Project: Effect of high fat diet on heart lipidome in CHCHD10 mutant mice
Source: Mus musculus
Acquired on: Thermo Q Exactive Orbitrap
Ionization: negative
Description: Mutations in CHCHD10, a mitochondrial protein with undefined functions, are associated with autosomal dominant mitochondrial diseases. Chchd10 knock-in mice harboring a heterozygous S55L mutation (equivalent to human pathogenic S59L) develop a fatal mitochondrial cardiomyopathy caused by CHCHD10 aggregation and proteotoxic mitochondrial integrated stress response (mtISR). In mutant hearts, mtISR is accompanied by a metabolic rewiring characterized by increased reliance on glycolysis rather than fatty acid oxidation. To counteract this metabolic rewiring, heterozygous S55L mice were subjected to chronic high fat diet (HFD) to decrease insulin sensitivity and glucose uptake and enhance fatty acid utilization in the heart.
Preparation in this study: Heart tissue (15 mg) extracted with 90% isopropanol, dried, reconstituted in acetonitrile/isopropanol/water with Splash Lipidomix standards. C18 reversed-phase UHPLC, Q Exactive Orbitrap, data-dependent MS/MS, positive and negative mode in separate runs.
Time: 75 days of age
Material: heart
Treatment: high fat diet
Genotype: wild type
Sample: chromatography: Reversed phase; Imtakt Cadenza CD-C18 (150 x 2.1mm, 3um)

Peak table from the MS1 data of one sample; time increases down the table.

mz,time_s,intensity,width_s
1052.6223,347,1.5e5,7
982.5412,347,1.4e5,6
307.1950,347,1.4e5,7
993.5693,347,1.0e5,5
321.2434,347,9.7e4,9
635.2216,347,9.1e4,7
967.5536,348,2.9e5,6
593.3041,348,1.6e5,15
989.5351,348,1.4e5,6
567.2334,348,1.4e5,6
613.2313,348,1.3e5,7
250.1449,348,1.3e5,12
279.2330,348,1.1e5,9
581.2506,348,9.4e4,7
541.2321,348,8.8e4,7
583.1971,348,8.3e4,6
681.2185,348,7.7e4,8
582.1901,348,7.1e4,8
552.3309,350,3.8e5,8
568.2498,350,3.5e5,8
619.2480,350,2.8e5,7
603.2326,350,1.8e5,8
1002.6082,350,7.7e4,7
687.2356,350,7.0e4,7
559.3746,350,6.3e4,7
592.3277,351,3.2e5,7
565.3094,351,8.4e4,7
570.2828,351,6.2e4,8
438.2627,351,6.1e4,6
388.2529,352,6.8e5,7
255.2330,352,1.7e5,9
546.2861,352,1.6e5,9
1010.5748,352,1.5e5,6
1032.5572,352,1.1e5,6
444.3333,352,9.1e4,7
417.2110,352,7.2e4,18
502.2949,353,6.9e5,8
243.1966,353,5.8e5,7
611.2728,353,4.2e5,8
662.2698,353,2.9e5,7
624.2709,353,2.3e5,7
1053.5945,353,2.3e5,5
646.2532,353,1.5e5,9
1095.6424,353,1.3e5,5
1075.5770,353,1.2e5,5
656.2530,353,1.2e5,8
584.2539,353,1.2e5,7
345.2435,353,9.0e4,8
678.2433,353,7.9e4,8
679.2603,353,7.4e4,6
724.2396,353,7.3e4,8
610.2559,354,1.5e5,8
626.2197,354,8.0e4,7
671.2184,354,7.5e4,9
730.2579,354,7.3e4,9
311.1843,354,6.3e4,7
555.3476,355,2.4e5,6
548.3363,355,9.8e4,7
1089.6142,355,7.4e4,7
608.3186,357,7.9e5,7
480.3097,357,4.0e5,7
1021.6273,357,2.6e5,7
558.3248,357,1.5e5,7
692.2803,357,7.5e4,7
686.2615,357,6.8e4,7
592.3034,358,2.5e5,8
676.3060,358,2.3e5,7
530.3023,358,2.0e5,9
624.2928,358,1.2e5,7
381.2318,358,1.2e5,7
1035.6644,358,1.1e5,6
598.2891,358,7.4e4,7
473.2828,359,4.3e5,8
464.2785,359,1.6e5,9
293.2125,359,9.4e4,7
522.2857,360,2.8e5,8
495.2668,360,8.7e4,8
752.3382,360,8.3e4,7
623.1647,360,7.5e4,7
281.2486,361,4.5e5,9
684.3500,361,2.9e5,8
470.3489,361,2.4e5,9
633.3527,361,1.5e5,7
538.3366,361,9.7e4,7
668.3345,361,7.7e4,7
556.3431,361,7.0e4,7
283.1101,361,6.2e4,7
618.3432,361,6.0e4,6
409.2367,362,1.5e5,8
554.2885,362,1.4e5,7
606.3344,362,7.6e4,7
585.3045,364,1.7e5,7
425.2581,364,7.8e4,6
458.3493,364,6.3e4,7
702.3215,365,4.3e5,7
651.3255,365,2.3e5,5
1047.6426,365,2.1e5,6
686.3048,365,2.0e5,6
770.3092,365,1.3e5,5
719.3126,365,1.1e5,5
489.3625,365,9.1e4,6
610.3735,365,6.1e4,5
1087.6946,366,7.0e5,5
618.3184,366,5.3e5,7
556.3176,366,5.2e5,7
299.2591,366,3.3e5,14
650.3076,366,2.5e5,6
696.3045,366,2.3e5,5
1155.6828,366,2.3e5,5
712.2775,366,1.4e5,5
714.2778,366,1.1e5,6
572.3842,366,1.1e5,6
1137.7097,366,7.7e4,6
572.3007,367,1.3e5,7
1198.6612,367,6.9e4,13
1129.6665,368,4.4e5,6
488.3594,368,2.5e5,15
1078.6687,368,2.3e5,6
1113.6487,368,1.4e5,6
1022.6296,368,8.6e4,8
1557.0113,369,4.6e5,6
955.6158,369,1.8e5,6
694.9945,369,1.6e5,58
598.2888,369,1.5e5,12
670.2884,371,4.2e5,12
1120.6359,371,3.0e5,9
540.6652,371,2.3e5,9
693.9974,371,1.9e5,55
1466.9690,371,1.4e5,13
509.3045,371,9.2e4,9
690.2557,371,7.9e4,7
650.9488,371,7.6e4,21
1052.6534,372,6.4e5,9
532.2980,372,4.8e5,9
1087.6344,372,3.4e5,9
584.3580,372,2.3e5,9
540.0065,372,2.3e5,8
255.2325,372,2.1e5,7
1547.9845,372,2.1e5,7
1155.6206,372,2.0e5,8
681.4108,372,1.9e5,6
376.2526,372,1.8e5,5
1134.5801,372,1.6e5,7
1111.6931,372,1.5e5,6
640.2561,372,1.4e5,8
820.5164,372,1.1e5,7
1233.6062,372,6.4e4,10
325.2747,373,4.2e5,12
1025.6355,373,3.5e5,9
1171.6388,373,3.4e5,6
1119.6258,373,2.5e5,9
1023.6430,373,2.5e5,7
1598.9823,373,2.5e5,7
685.2537,373,2.3e5,9
523.3049,373,2.3e5,7
686.2610,373,2.0e5,10
1165.6210,373,1.9e5,9
624.2918,374,5.3e5,10
676.3059,374,4.7e5,13
625.3096,374,2.2e5,14
660.2899,374,2.1e5,13
671.2926,374,1.5e5,10
654.3109,374,1.0e5,12
727.2645,374,9.2e4,8
496.3640,374,8.2e4,6
692.2801,375,1.5e5,9
337.1995,375,1.3e5,7
422.2681,375,1.3e5,6
738.2773,375,1.2e5,12
1566.9616,375,1.1e5,15
236.1053,375,8.5e4,23
354.1901,375,6.1e4,8
1136.7100,376,3.3e5,6
1366.9773,376,1.6e5,38
1086.7159,376,1.0e5,5
321.2104,376,9.8e4,3
1067.7159,376,9.8e4,6
657.3527,377,1.8e5,7
1013.7307,377,1.7e5,6
639.3439,377,1.2e5,6
1079.6710,377,9.9e4,8
1153.6956,377,8.1e4,5
1101.7825,379,5.0e5,7
593.3048,379,4.7e5,17
484.3315,379,4.3e5,8
563.3619,379,4.0e5,9
625.3619,379,3.3e5,9
1162.7259,379,2.8e5,7
709.3659,379,2.5e5,9
553.3252,379,2.2e5,7
1111.7281,379,1.5e5,5
599.2981,379,1.4e5,6
1093.7299,379,1.3e5,3
281.2483,379,1.2e5,8
1169.7682,379,1.1e5,5
512.3629,379,1.1e5,5
703.3501,379,9.8e4,9
521.2824,379,9.5e4,3
326.2782,379,7.8e4,12
288.2922,379,7.7e4,6
725.3415,379,7.4e4,8
597.3034,379,7.2e4,12
1147.7138,379,6.0e4,8
556.3184,380,5.4e5,8
618.3180,380,4.9e5,10
1006.6856,380,2.8e5,7
497.2887,380,2.8e5,7
1155.6812,380,2.2e5,7
696.3043,380,1.8e5,9
719.3166,380,1.4e5,10
1113.7092,380,1.2e5,6
606.3416,380,1.1e5,5
658.3681,380,1.1e5,7
609.3526,380,1.1e5,5
714.2778,380,8.4e4,5
566.7037,380,7.5e4,7
702.3217,381,3.3e5,10
548.3019,381,2.5e5,12
610.3366,381,2.2e5,7
650.3072,381,2.0e5,9
686.3045,381,1.4e5,9
483.2897,381,1.1e5,8
712.2756,381,1.0e5,6
529.2955,381,1.0e5,6
764.2922,381,9.8e4,9
693.3487,381,9.3e4,8
660.3501,381,9.2e4,8
1104.6846,381,8.9e4,6
1223.6699,381,8.1e4,5
770.3094,381,7.1e4,8
610.3738,381,7.1e4,6
277.1224,381,6.3e4,6
599.3201,382,6.2e5,8
980.6707,382,5.9e5,8
999.6422,382,1.9e5,8
936.5764,382,1.5e5,6
519.2665,382,1.5e5,7
1048.6573,382,1.4e5,14
597.2828,382,1.3e5,5
1502.0160,382,9.4e4,7
624.3066,382,8.6e4,7
221.1544,382,8.2e4,10
665.3608,383,5.0e5,8
947.6111,383,4.6e5,8
1041.6140,383,2.9e5,7
255.2321,383,1.6e5,8
651.3256,383,1.5e5,13
547.2878,383,1.3e5,8
1109.6031,383,9.9e4,7
1015.5985,383,9.6e4,7
1058.6026,383,9.2e4,6
1266.9840,383,8.4e4,22
597.2016,383,8.0e4,7
1031.5798,383,7.1e4,3
905.5645,384,7.0e5,7
537.2566,384,6.0e5,8
550.2560,384,3.7e5,8
927.5467,384,3.4e5,7
588.2536,384,3.2e5,8
582.2369,384,2.2e5,7
536.2387,384,2.0e5,8
552.2034,384,1.3e5,8
593.2069,384,1.1e5,7
619.3193,386,7.2e5,12
510.2372,386,1.5e5,8
650.2242,386,1.1e5,6
553.2305,386,1.0e5,6
656.2405,386,9.7e4,7
692.3184,386,6.9e4,9
572.2374,387,1.6e5,8
235.9260,387,8.8e4,5
605.2451,387,8.1e4,7
640.2251,387,7.4e4,6
448.2833,387,7.1e4,7
409.3072,388,1.0e5,7
363.2152,388,9.2e4,6
380.2058,388,8.4e4,5
938.6242,389,5.7e5,6
393.2414,389,4.9e5,10
574.3169,389,4.0e5,7
960.6054,389,2.5e5,8
584.3581,389,9.0e4,10
582.3412,389,8.3e4,6
1074.6736,389,7.5e4,6
511.3209,389,6.0e4,6
570.3161,390,7.7e5,8
621.3123,390,4.7e5,8
1006.6866,390,4.0e5,8
583.3146,390,4.0e5,9
531.3473,390,2.8e5,8
931.5797,390,2.7e5,7
569.2974,390,2.1e5,8
605.2975,390,2.0e5,7
615.2958,390,2.0e5,8
1013.7306,390,1.6e5,7
689.3003,390,1.0e5,8
953.5613,390,9.9e4,7
1078.6417,390,9.5e4,3
1071.5995,390,9.3e4,16
265.1477,390,8.1e4,6
630.2626,390,7.7e4,7
586.2897,390,6.7e4,7
489.2773,391,5.0e5,8
447.0923,391,4.6e5,8
993.6655,391,4.6e5,7
401.0865,391,3.8e5,7
970.6765,391,2.2e5,5
585.2624,391,1.9e5,8
626.2658,391,1.6e5,7
543.2964,391,1.5e5,8
1054.6084,391,1.5e5,8
1472.9683,391,1.4e5,6
329.0471,391,1.2e5,9
1002.5954,391,1.2e5,6
288.2918,391,1.2e5,6
637.2866,391,1.1e5,6
1084.5984,391,9.5e4,6
1032.7020,391,6.5e4,5
563.2721,393,7.1e5,10
576.2715,393,4.5e5,10
614.2690,393,4.1e5,13
999.6424,393,2.9e5,8
623.2170,393,1.4e5,12
536.2528,393,1.4e5,10
963.6327,393,1.3e5,7
552.3186,393,1.1e5,8
626.2249,393,1.1e5,6
670.3210,393,8.4e4,6
439.2733,393,7.7e4,5
1010.6453,393,7.6e4,6
345.2436,393,6.5e4,6
478.5725,393,6.5e4,7
579.2458,393,6.3e4,13
979.5772,394,6.2e5,7
504.3095,394,5.2e5,8
608.2525,394,3.5e5,10
578.2186,394,2.8e5,8
562.2544,394,2.7e5,9
598.2529,394,2.0e5,10
619.2220,394,2.0e5,7
281.2483,394,1.6e5,7
1025.6587,394,1.2e5,5
995.5504,394,9.9e4,6
1047.5645,394,9.4e4,7
676.2392,394,9.1e4,15
542.2641,394,7.1e4,7
1085.6654,395,1.6e5,7
464.3150,396,6.1e5,8
957.6331,396,4.4e5,7
594.3438,396,3.2e5,7
964.6779,396,1.8e5,3
683.2818,396,1.6e5,15
1025.6169,396,1.3e5,6
631.2608,396,9.9e4,19
682.2561,396,9.3e4,14
1032.6608,396,8.7e4,3
630.2424,396,8.3e4,14
624.2222,396,6.7e4,7
592.3247,397,4.9e5,9
1100.6040,397,4.1e5,7
1078.6158,397,2.6e5,7
645.3355,397,1.8e5,8
1107.6474,397,1.7e5,6
514.3065,397,1.4e5,9
660.3115,397,9.7e4,9
567.3241,397,9.2e4,5
694.2435,397,8.1e4,8
1199.6482,398,3.9e5,6
735.2958,398,3.4e5,9
1078.6606,398,1.9e5,6
1221.6292,398,1.9e5,6
729.2786,398,1.7e5,8
699.2443,398,1.6e5,9
576.3079,398,1.6e5,8
580.3615,398,1.3e5,10
751.2688,398,1.0e5,8
568.3266,398,9.3e4,8
1094.6541,398,8.7e4,8
767.2325,398,8.4e4,5
608.2970,398,6.5e4,9
684.2990,400,3.4e5,9
231.9317,400,2.4e5,56
719.2799,400,2.0e5,8
511.3044,400,1.7e5,7
698.2392,400,1.6e5,8
657.2798,400,1.3e5,8
797.2665,400,7.5e4,6
766.2273,400,6.9e4,7
697.2913,400,6.4e4,5
688.2073,400,6.3e4,6
557.3631,401,2.5e5,8
803.2830,401,9.0e4,9
752.2856,401,8.5e4,7
248.9218,401,6.4e4,29
681.2969,402,4.4e5,8
595.3195,402,3.0e5,11
671.2679,402,2.0e5,7
459.2947,403,9.9e4,36
537.3203,404,8.6e4,8
492.3102,404,6.0e4,9
